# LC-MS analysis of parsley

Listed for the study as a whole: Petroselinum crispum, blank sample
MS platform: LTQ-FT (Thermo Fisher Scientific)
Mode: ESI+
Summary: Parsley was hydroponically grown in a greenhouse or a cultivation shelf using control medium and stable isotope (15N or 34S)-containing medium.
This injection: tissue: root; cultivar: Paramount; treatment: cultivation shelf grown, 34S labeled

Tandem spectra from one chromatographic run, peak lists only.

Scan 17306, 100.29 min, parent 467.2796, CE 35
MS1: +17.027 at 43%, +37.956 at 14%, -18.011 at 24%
353.203 = 100, 367.332 = 3, 417.326 = 3, 418.349 = 7, 421.319 = 15,
439.460 = 5, 449.441 = 11

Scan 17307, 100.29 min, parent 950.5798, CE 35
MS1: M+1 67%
313.290 = 19, 373.763 = 15, 463.337 = 13, 576.676 = 28, 697.378 = 13,
768.657 = 13, 782.462 = 15, 803.693 = 16, 886.341 = 14, 906.765 = 14,
914.286 = 13, 931.885 = 100, 932.880 = 27, 933.857 = 19

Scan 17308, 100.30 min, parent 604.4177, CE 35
345.333 = 11, 346.295 = 8, 374.421 = 7, 409.410 = 14, 425.441 = 8,
449.335 = 7, 451.400 = 8, 477.443 = 7, 526.586 = 7, 557.594 = 7,
567.544 = 8, 568.551 = 7, 585.535 = 100, 586.589 = 48

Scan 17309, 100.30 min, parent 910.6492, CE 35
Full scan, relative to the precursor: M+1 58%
545.254 = 19, 557.289 = 22, 585.522 = 18, 592.957 = 18, 667.210 = 26,
697.483 = 23, 757.572 = 24, 830.742 = 26, 851.090 = 33, 863.652 = 25,
865.383 = 52, 874.449 = 21, 891.770 = 100, 892.833 = 51

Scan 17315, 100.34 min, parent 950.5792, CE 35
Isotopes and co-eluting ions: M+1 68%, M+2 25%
519.835 = 31, 575.719 = 35, 576.608 = 42, 577.467 = 46, 622.815 = 32,
670.979 = 32, 701.830 = 35, 821.740 = 38, 833.605 = 45, 861.594 = 41,
905.728 = 45, 913.629 = 52, 931.659 = 100, 933.957 = 66

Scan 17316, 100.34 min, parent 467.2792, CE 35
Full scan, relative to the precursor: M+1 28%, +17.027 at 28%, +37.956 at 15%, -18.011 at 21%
353.202 = 100, 418.349 = 6, 421.347 = 13, 449.405 = 12

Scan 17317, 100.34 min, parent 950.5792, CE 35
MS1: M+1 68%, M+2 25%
313.330 = 55, 339.359 = 54, 426.747 = 24, 577.706 = 100, 697.683 = 38,
803.615 = 42, 839.797 = 24, 890.867 = 27, 907.883 = 27, 919.863 = 25,
933.048 = 88, 934.121 = 92, 934.991 = 22, 935.806 = 33

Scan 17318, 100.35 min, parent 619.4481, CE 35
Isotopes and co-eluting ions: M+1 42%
299.324 = 9, 409.382 = 100, 426.262 = 13, 490.954 = 20, 557.580 = 10,
559.459 = 8, 561.515 = 8, 573.829 = 9, 583.595 = 13, 584.629 = 8,
587.645 = 24, 600.608 = 58, 601.527 = 74, 609.964 = 12

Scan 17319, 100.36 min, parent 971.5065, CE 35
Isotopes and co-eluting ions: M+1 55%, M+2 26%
463.058 = 19, 473.453 = 19, 589.312 = 25, 657.633 = 16, 667.818 = 17,
696.811 = 19, 715.577 = 16, 790.403 = 22, 813.818 = 16, 913.218 = 18,
925.527 = 24, 935.759 = 20, 952.696 = 100, 953.885 = 84

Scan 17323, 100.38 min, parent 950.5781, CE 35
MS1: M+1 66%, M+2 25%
543.505 = 20, 576.170 = 38, 848.650 = 20, 865.790 = 44, 877.815 = 30,
887.210 = 26, 890.127 = 35, 891.221 = 20, 903.762 = 25, 904.640 = 33,
913.701 = 20, 914.889 = 25, 932.033 = 100, 933.330 = 22

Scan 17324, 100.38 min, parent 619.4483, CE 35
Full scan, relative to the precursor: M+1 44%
409.359 = 100

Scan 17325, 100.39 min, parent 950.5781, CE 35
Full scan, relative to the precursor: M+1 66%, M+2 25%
339.280 = 37, 431.222 = 34, 577.621 = 100, 578.633 = 25, 595.949 = 18,
623.549 = 17, 808.689 = 18, 821.551 = 18, 851.677 = 19, 923.545 = 20,
932.694 = 38, 933.518 = 64, 935.081 = 44, 935.994 = 61

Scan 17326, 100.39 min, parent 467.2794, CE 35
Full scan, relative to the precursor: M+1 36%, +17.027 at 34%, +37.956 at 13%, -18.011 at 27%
353.196 = 100, 418.366 = 7, 421.286 = 13, 439.437 = 6, 449.389 = 10

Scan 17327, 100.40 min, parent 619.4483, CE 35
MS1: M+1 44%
409.350 = 100, 410.342 = 5

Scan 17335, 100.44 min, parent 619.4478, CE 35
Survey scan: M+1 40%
409.300 = 100

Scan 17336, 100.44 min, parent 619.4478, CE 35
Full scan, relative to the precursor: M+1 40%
409.290 = 100, 410.336 = 5

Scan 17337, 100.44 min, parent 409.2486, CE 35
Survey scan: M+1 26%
204.110 = 12, 253.209 = 9, 254.125 = 14, 266.161 = 6, 338.165 = 8,
348.297 = 14, 349.318 = 21, 350.387 = 16, 355.378 = 8, 363.312 = 27,
364.341 = 48, 374.373 = 8, 391.461 = 66, 392.320 = 100

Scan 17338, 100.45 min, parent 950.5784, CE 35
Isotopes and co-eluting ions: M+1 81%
431.163 = 31, 576.962 = 21, 577.749 = 100, 639.257 = 17, 698.487 = 36,
788.591 = 25, 875.004 = 20, 890.127 = 22, 891.959 = 22, 904.874 = 26,
919.305 = 25, 932.570 = 37, 933.477 = 41, 934.273 = 15

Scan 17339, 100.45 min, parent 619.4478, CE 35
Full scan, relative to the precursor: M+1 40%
409.374 = 57, 410.327 = 100

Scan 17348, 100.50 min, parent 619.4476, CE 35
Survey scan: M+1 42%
409.335 = 100

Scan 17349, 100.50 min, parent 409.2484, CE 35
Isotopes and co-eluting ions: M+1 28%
203.997 = 9, 254.228 = 8, 266.200 = 6, 321.295 = 6, 338.375 = 7,
348.342 = 12, 349.311 = 21, 350.289 = 12, 363.322 = 19, 364.292 = 40,
374.303 = 9, 381.441 = 5, 391.345 = 42, 392.300 = 100

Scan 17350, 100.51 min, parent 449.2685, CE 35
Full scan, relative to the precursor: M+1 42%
233.119 = 26, 261.101 = 21, 299.229 = 78, 311.293 = 19, 335.113 = 27,
337.274 = 32, 351.312 = 24, 393.276 = 71, 403.395 = 31, 418.330 = 26,
419.330 = 31, 421.488 = 29, 431.225 = 49, 434.269 = 100

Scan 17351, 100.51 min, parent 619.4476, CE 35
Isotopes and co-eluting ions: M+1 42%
409.357 = 56, 410.346 = 100

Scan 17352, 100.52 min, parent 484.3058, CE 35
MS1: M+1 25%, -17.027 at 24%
300.213 = 12, 352.900 = 7, 409.325 = 23, 410.360 = 17, 414.048 = 8,
415.284 = 14, 423.422 = 7, 424.301 = 9, 442.918 = 11, 448.462 = 10,
452.396 = 10, 455.736 = 7, 465.371 = 56, 466.419 = 100

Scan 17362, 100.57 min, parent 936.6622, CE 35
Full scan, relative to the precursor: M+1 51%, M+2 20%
274.166 = 30, 373.281 = 31, 533.163 = 15, 577.852 = 19, 617.830 = 23,
748.617 = 19, 772.726 = 18, 794.066 = 28, 795.783 = 26, 821.555 = 16,
877.827 = 36, 891.543 = 25, 917.855 = 100, 919.457 = 22

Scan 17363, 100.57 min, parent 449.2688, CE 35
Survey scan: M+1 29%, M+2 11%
233.080 = 32, 261.144 = 19, 271.146 = 23, 299.229 = 84, 337.294 = 29,
351.264 = 31, 393.442 = 69, 403.373 = 23, 417.352 = 21, 418.371 = 32,
419.341 = 34, 421.417 = 38, 431.287 = 56, 434.314 = 100

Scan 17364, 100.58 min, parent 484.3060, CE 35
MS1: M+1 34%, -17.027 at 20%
195.047 = 7, 296.248 = 6, 300.022 = 6, 383.307 = 8, 409.345 = 24,
414.251 = 6, 415.305 = 26, 416.122 = 13, 424.487 = 6, 441.543 = 6,
443.042 = 10, 452.412 = 11, 453.347 = 6, 466.402 = 100

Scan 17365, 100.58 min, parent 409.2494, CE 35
204.039 = 10, 243.250 = 10, 338.332 = 7, 348.245 = 12, 349.254 = 21,
350.350 = 14, 355.414 = 7, 363.319 = 20, 364.326 = 43, 374.274 = 9,
377.193 = 8, 381.427 = 7, 391.333 = 60, 392.293 = 100

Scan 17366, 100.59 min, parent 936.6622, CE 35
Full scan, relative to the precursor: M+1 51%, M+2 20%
340.297 = 25, 417.255 = 44, 418.282 = 22, 596.451 = 23, 628.303 = 26,
649.029 = 37, 696.383 = 40, 763.760 = 21, 785.739 = 21, 864.003 = 25,
891.761 = 32, 893.861 = 22, 919.873 = 40, 920.637 = 100

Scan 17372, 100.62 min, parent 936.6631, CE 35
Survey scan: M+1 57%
304.325 = 11, 384.140 = 12, 646.078 = 17, 654.098 = 12, 668.624 = 16,
702.787 = 14, 760.239 = 10, 835.036 = 10, 861.732 = 10, 863.442 = 20,
867.995 = 12, 875.584 = 18, 917.841 = 100, 918.651 = 35

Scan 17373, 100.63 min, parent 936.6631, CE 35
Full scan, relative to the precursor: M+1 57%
339.270 = 23, 417.332 = 29, 523.494 = 23, 578.136 = 25, 595.334 = 50,
659.820 = 42, 709.117 = 26, 755.396 = 31, 851.865 = 32, 877.646 = 26,
893.705 = 21, 900.950 = 53, 918.603 = 25, 919.927 = 100

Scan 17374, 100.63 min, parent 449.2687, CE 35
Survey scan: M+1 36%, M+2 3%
233.163 = 29, 271.244 = 29, 299.238 = 98, 311.195 = 25, 337.256 = 47,
351.305 = 28, 393.338 = 58, 403.344 = 19, 417.345 = 30, 418.379 = 39,
419.347 = 54, 421.280 = 56, 431.276 = 71, 434.241 = 100

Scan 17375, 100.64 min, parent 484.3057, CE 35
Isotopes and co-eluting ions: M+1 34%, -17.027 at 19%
385.232 = 7, 407.246 = 6, 409.337 = 13, 410.291 = 10, 415.009 = 10,
416.398 = 10, 425.440 = 7, 437.315 = 7, 438.499 = 9, 453.370 = 6,
455.502 = 10, 465.474 = 60, 466.370 = 100, 467.447 = 12

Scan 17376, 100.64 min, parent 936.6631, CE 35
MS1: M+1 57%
339.244 = 42, 417.200 = 43, 431.389 = 30, 469.880 = 19, 578.033 = 21,
595.914 = 40, 596.656 = 28, 614.408 = 19, 675.175 = 19, 685.630 = 21,
909.642 = 24, 919.533 = 59, 920.548 = 100, 921.561 = 22

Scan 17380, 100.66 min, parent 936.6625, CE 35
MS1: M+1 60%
343.257 = 23, 604.679 = 20, 673.690 = 21, 675.788 = 33, 685.588 = 22,
754.870 = 20, 758.876 = 32, 834.625 = 24, 879.129 = 62, 892.129 = 21,
907.712 = 22, 908.832 = 25, 918.088 = 39, 918.922 = 100

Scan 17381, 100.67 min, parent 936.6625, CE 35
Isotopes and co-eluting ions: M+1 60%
417.412 = 17, 433.288 = 13, 521.410 = 13, 591.595 = 29, 595.384 = 38,
637.391 = 14, 695.377 = 16, 765.070 = 16, 847.549 = 22, 891.870 = 16,
901.725 = 27, 918.643 = 49, 919.712 = 100, 920.664 = 20

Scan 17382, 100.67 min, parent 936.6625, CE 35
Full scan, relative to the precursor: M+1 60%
417.380 = 100, 578.710 = 43, 596.191 = 59, 608.908 = 30, 685.477 = 41,
729.818 = 23, 838.861 = 24, 862.599 = 24, 880.028 = 38, 891.529 = 48,
902.853 = 29, 905.616 = 25, 919.620 = 93, 920.589 = 83

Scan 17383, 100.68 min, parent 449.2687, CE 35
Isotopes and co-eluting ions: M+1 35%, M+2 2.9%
233.094 = 30, 271.263 = 28, 299.148 = 100, 337.255 = 53, 351.221 = 41,
389.384 = 35, 393.330 = 35, 417.409 = 39, 418.370 = 65, 419.345 = 67,
421.319 = 50, 431.361 = 70, 432.363 = 36, 434.424 = 42

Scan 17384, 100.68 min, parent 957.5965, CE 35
363.932 = 10, 489.691 = 20, 490.600 = 13, 675.451 = 100, 701.560 = 60,
793.766 = 12, 811.865 = 12, 845.651 = 10, 895.007 = 18, 895.779 = 12,
898.076 = 24, 914.034 = 12, 938.507 = 86, 939.492 = 26

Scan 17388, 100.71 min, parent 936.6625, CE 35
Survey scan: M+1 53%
417.358 = 44, 431.256 = 26, 463.319 = 43, 595.461 = 45, 654.255 = 24,
670.785 = 28, 701.830 = 35, 745.670 = 29, 820.903 = 25, 859.880 = 25,
876.933 = 30, 886.646 = 24, 900.777 = 25, 919.662 = 100

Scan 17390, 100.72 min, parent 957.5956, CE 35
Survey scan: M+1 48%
489.346 = 11, 490.509 = 11, 582.625 = 15, 675.348 = 100, 701.553 = 79,
783.748 = 11, 795.754 = 19, 810.938 = 25, 829.817 = 10, 857.797 = 14,
895.835 = 12, 897.918 = 20, 939.264 = 30, 939.909 = 33

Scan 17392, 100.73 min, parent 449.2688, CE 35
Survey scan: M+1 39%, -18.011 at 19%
233.187 = 34, 299.175 = 100, 337.176 = 61, 351.240 = 62, 389.383 = 43,
417.390 = 73, 418.349 = 98, 419.306 = 76, 420.454 = 42, 421.380 = 62,
422.395 = 32, 431.336 = 75, 432.386 = 45, 434.346 = 42

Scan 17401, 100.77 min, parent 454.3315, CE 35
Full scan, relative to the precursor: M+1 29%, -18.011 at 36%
207.207 = 4, 225.195 = 4, 289.225 = 3, 333.386 = 9, 355.403 = 5,
373.386 = 26, 391.345 = 48, 409.327 = 100

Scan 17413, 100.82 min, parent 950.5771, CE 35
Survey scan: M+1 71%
300.140 = 34, 492.580 = 41, 535.496 = 26, 576.652 = 73, 697.733 = 27,
782.733 = 31, 868.606 = 83, 874.426 = 28, 889.523 = 52, 890.129 = 28,
931.760 = 100, 932.454 = 64, 933.097 = 50, 933.984 = 87

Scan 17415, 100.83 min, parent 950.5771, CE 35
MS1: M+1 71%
339.331 = 38, 431.197 = 10, 515.568 = 11, 577.703 = 100, 578.590 = 19,
637.538 = 9, 707.495 = 13, 890.918 = 9, 891.978 = 12, 916.695 = 9,
932.754 = 28, 933.806 = 20, 935.123 = 15, 935.903 = 18

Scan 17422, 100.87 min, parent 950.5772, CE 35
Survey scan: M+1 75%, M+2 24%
427.272 = 31, 576.968 = 52, 577.715 = 100, 589.389 = 26, 768.714 = 30,
791.317 = 22, 813.539 = 22, 887.810 = 24, 889.970 = 31, 903.706 = 50,
905.857 = 28, 931.840 = 75, 932.827 = 65, 934.183 = 31

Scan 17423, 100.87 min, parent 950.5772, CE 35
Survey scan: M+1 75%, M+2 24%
313.340 = 62, 339.389 = 67, 431.252 = 11, 576.706 = 10, 577.603 = 100,
578.627 = 11, 595.766 = 18, 710.938 = 13, 723.530 = 11, 901.623 = 13,
932.898 = 17, 933.920 = 15, 935.213 = 20, 936.111 = 26

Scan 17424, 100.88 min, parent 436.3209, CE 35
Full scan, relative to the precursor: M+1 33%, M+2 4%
391.309 = 100

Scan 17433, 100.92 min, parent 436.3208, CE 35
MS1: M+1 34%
391.278 = 100

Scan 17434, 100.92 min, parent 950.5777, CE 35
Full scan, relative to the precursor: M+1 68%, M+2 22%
313.368 = 37, 374.069 = 44, 576.767 = 86, 577.726 = 100, 625.460 = 70,
653.672 = 38, 697.990 = 44, 811.515 = 43, 875.082 = 62, 875.812 = 45,
906.693 = 39, 931.747 = 98, 932.818 = 50, 934.073 = 78

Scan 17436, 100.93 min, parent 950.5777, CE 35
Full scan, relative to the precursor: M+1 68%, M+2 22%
313.389 = 61, 339.372 = 47, 463.535 = 9, 577.673 = 100, 578.641 = 22,
595.537 = 8, 693.057 = 10, 783.888 = 11, 797.603 = 13, 890.143 = 8,
932.691 = 27, 933.745 = 29, 934.974 = 12, 935.934 = 9

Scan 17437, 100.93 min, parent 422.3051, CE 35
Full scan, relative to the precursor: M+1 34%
391.331 = 100

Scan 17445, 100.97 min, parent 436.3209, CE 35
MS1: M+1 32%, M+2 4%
391.313 = 100

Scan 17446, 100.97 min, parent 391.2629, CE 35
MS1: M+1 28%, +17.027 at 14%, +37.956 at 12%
159.041 = 27, 183.025 = 21, 211.114 = 21, 225.124 = 46, 229.106 = 100,
257.179 = 21, 281.210 = 63, 283.236 = 54, 297.256 = 30, 307.198 = 78,
308.224 = 21, 363.304 = 98, 364.400 = 41, 373.322 = 41

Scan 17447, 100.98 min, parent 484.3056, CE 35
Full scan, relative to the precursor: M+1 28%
275.232 = 15, 276.344 = 8, 283.131 = 4, 425.285 = 4, 426.423 = 3,
427.403 = 4, 438.390 = 6, 456.458 = 3, 465.365 = 25, 466.346 = 100,
467.370 = 6

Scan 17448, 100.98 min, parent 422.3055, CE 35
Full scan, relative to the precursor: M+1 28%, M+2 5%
391.345 = 100

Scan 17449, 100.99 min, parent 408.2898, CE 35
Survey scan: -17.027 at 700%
193.061 = 5, 213.028 = 7, 239.164 = 15, 254.127 = 5, 291.259 = 5,
304.242 = 5, 350.298 = 5, 363.388 = 8, 365.242 = 5, 376.311 = 7,
377.320 = 19, 379.283 = 7, 390.458 = 100, 391.459 = 20

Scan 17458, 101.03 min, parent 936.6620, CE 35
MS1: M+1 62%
467.971 = 31, 518.426 = 34, 551.727 = 43, 600.426 = 31, 636.615 = 32,
675.714 = 32, 742.721 = 31, 781.792 = 66, 785.732 = 32, 836.678 = 35,
901.304 = 35, 913.746 = 42, 917.898 = 33, 918.657 = 100

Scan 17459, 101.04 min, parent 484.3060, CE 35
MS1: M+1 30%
269.098 = 5, 275.195 = 24, 276.232 = 13, 283.092 = 17, 284.334 = 9,
425.411 = 5, 438.368 = 5, 441.365 = 5, 443.118 = 6, 452.694 = 6,
455.419 = 4, 465.456 = 26, 466.362 = 100, 467.494 = 6

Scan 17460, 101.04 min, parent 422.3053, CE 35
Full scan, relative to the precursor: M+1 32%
391.285 = 100
